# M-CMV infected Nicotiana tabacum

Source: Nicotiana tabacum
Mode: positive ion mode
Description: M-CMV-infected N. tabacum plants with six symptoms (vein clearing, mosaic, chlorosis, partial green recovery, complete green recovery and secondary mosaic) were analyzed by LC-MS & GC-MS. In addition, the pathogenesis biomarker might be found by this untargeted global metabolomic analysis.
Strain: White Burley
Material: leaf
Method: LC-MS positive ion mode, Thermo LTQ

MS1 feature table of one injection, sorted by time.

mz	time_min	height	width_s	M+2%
324.8	1.17	5.3e6	2	2
324.0	1.17	8.3e5	3	-
323.3	1.17	3.5e5	3	-
361.0	1.17	2.2e5	2	-
362.9	1.17	1.3e5	2	-
236.0	1.17	9.3e4	2	-
360.4	1.17	9.2e4	2	-
93.0	1.20	5.2e5	4	-
360.5	1.21	9.5e4	2	-
235.3	1.24	7.2e4	3	-
193.0	1.26	1.0e5	5	-
401.8	1.26	9.4e4	3	-
110.8	1.26	7.0e4	7	-
438.0	1.26	1.0e5	5	-
210.0	1.27	1.6e6	5	2
222.0	1.27	3.1e5	3	9
202.2	1.29	4.2e5	2	-
159.1	1.31	7.0e4	20	-
179.1	1.31	7.0e5	2	-
124.1	1.31	3.3e5	3	-
357.2	1.31	1.7e5	1	6
256.2	1.31	7.4e4	2	14
332.3	1.32	3.9e5	2	4
234.0	1.32	9.4e4	2	-
338.9	1.32	8.9e4	3	-
206.1	1.32	8.2e4	2	-
161.0	1.33	7.0e6	2	-
321.8	1.33	1.2e5	2	-
147.1	1.33	8.1e4	3	-
233.6	1.33	8.6e4	2	-
341.1	1.34	8.1e4	3	-
96.1	1.35	1.8e5	5	-
186.1	1.37	5.8e6	1	2
371.0	1.37	8.4e5	1	3
138.0	1.37	2.9e6	2	1
367.0	1.37	1.4e5	2	-
323.0	1.37	9.8e4	1	-
182.1	1.38	6.4e5	2	-
429.9	1.38	2.1e5	2	7
245.0	1.38	6.4e5	2	-
488.9	1.38	3.7e5	2	-
256.0	1.41	2.4e5	2	6
324.8	1.41	7.0e4	4	-
136.0	1.42	1.8e5	2	-
226.1	1.44	8.9e4	2	-
205.0	1.45	2.7e5	2	-
168.1	1.45	1.2e5	2	-
176.1	1.47	1.5e5	2	-
96.2	1.48	4.0e5	3	-
132.0	1.49	2.1e6	2	1
263.0	1.49	7.0e4	2	-
268.1	1.49	8.8e4	2	-
95.8	1.52	2.1e5	2	-
348.2	1.53	2.7e5	1	2
135.1	1.54	3.0e7	2	1
269.0	1.54	1.8e6	2	1
268.3	1.54	3.9e5	2	-
208.0	1.54	1.5e5	2	-
412.9	1.54	1.0e5	2	-
157.1	1.54	7.0e4	2	-
265.9	1.54	2.3e5	2	-
132.0	1.55	2.6e6	2	-
284.1	1.56	1.7e5	1	-
96.0	1.56	2.3e5	4	-
168.1	1.58	2.1e5	2	-
91.0	1.59	8.6e4	10	-
126.1	1.59	9.2e4	2	-
96.1	1.65	5.8e5	7	-
169.1	1.65	2.4e5	2	-
164.1	1.65	1.6e5	10	-
238.0	1.65	8.0e4	2	-
474.5	1.66	9.3e4	2	-
88.0	1.66	1.4e5	2	-
270.1	1.68	1.3e5	2	-
328.1	1.69	9.5e4	2	8
238.2	1.71	1.3e5	2	-
168.0	1.71	1.3e5	2	-
88.0	1.72	1.5e7	2	-
160.9	1.72	1.5e5	3	-
211.0	1.72	8.4e4	2	-
358.2	1.73	9.8e4	2	7
789.6	1.76	1.1e5	2	12
282.2	1.77	1.4e5	3	-
270.1	1.77	2.0e5	2	-
209.2	1.78	7.2e4	3	-
237.0	1.79	1.1e5	3	14
220.1	1.82	8.6e5	2	7
439.0	1.82	1.3e5	2	16
180.1	1.86	7.7e4	5	-
627.6	1.87	1.8e5	2	10
185.1	1.87	7.8e4	2	-
174.2	1.90	7.9e6	2	1
173.2	1.90	3.7e6	2	-
172.2	1.90	2.2e6	2	-
347.1	1.90	4.4e5	2	4
345.1	1.90	3.1e5	2	-
346.1	1.90	3.1e5	2	-
344.1	1.90	1.7e5	2	-
171.2	1.91	7.1e5	2	-
243.2	1.91	1.1e5	2	-
